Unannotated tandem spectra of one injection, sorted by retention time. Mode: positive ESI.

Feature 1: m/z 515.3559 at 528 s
515.354:999 315.179:209 133.086:45 239.144:44 316.176:37 395.312:35 177.111:34

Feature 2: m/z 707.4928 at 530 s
707.492:999 705.473:34

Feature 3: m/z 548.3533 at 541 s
548.349:999 333.187:43 133.089:38 377.222:38 545.405:37 545.835:36

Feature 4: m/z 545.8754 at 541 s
144.075:999

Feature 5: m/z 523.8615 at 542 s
133.085:999 144.077:601 377.216:571 177.111:548 333.183:459 221.138:439 289.160:420 166.091:350 481.259:322

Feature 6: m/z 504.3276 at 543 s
504.324:999 501.813:75 144.076:56 177.114:49 377.213:46 501.319:45 289.155:45 221.138:41

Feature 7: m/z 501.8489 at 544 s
333.184:999 144.075:851 289.166:825 133.085:777 177.112:717 421.241:595 166.086:539 481.268:534 419.226:495

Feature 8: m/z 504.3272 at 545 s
504.326:999 177.109:76 133.085:74 501.377:48 501.826:43 502.384:40

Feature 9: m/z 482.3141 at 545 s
482.312:999 133.086:61 479.802:44 378.213:43 177.111:38 479.303:34 333.185:33

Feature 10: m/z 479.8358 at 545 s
177.113:999 377.213:990 133.084:769 221.137:686 333.186:641 144.079:509

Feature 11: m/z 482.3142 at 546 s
482.311:999 144.076:97 479.801:81 377.215:71 333.182:52 419.220:44 133.087:43

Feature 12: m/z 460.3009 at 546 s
460.299:999 333.184:89

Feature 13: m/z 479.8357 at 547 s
333.191:999 377.215:935 144.076:742 177.111:683 133.085:654

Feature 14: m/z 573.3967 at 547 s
573.396:999 373.219:130 570.879:72 374.227:58 571.354:51

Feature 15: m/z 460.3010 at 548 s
460.299:999 458.306:62 177.116:60

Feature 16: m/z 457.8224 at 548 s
189.045:999 377.217:991 333.191:860

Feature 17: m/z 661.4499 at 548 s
661.448:999 659.469:34

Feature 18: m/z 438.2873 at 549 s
438.284:999 435.768:306 435.276:225

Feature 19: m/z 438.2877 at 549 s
438.286:999 435.279:143

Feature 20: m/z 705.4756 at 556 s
705.474:999 702.430:98 477.256:73 144.073:63 701.930:39

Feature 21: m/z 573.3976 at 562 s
573.397:999 345.188:102 346.192:42 571.384:29

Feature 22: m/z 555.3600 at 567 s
555.362:999 232.072:65 283.265:62 421.236:60 287.139:57

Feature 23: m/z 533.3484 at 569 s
533.344:999 133.084:83 177.109:80 530.373:72 377.213:65

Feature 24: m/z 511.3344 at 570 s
511.333:999 177.109:45 397.265:40 144.080:35 333.184:35

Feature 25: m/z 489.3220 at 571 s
489.321:999 144.076:92 333.182:67 133.084:67 377.209:53

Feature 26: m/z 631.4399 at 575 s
631.438:999 403.226:80

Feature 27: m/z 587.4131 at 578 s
587.410:999 359.199:200 360.208:33

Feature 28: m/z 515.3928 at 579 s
515.390:999

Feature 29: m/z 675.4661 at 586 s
675.464:999 672.431:23

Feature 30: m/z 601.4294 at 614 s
601.427:999 311.289:99 345.188:76

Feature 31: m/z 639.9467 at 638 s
311.293:999 133.086:995 144.077:815 177.114:798 333.191:771 166.087:596 312.290:470

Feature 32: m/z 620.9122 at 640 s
620.910:999 617.449:216 177.111:204 144.077:151 618.459:144 401.289:127 166.088:82

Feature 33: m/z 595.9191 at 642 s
133.086:999 144.076:952 177.112:851 377.211:578 188.105:543 311.290:519 421.237:434

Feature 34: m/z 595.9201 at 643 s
133.086:999 166.086:794 144.077:657 177.114:657 333.185:652 311.291:626

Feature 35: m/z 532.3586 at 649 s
532.356:999 525.292:96 133.081:77 421.247:63 221.141:54

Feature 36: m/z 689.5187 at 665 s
689.516:999 687.503:87

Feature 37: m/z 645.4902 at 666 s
645.489:999 643.466:25

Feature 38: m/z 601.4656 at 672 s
601.463:999 599.447:180

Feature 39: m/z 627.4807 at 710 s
627.479:999 625.413:50

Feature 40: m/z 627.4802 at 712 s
627.481:999 227.200:45

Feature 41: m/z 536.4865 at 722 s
227.200:999 534.529:177

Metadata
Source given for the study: Homo sapiens
Mass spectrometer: maXis
Sample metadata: health: no asthma; material: child mattress dust
Study: Mattress Dust
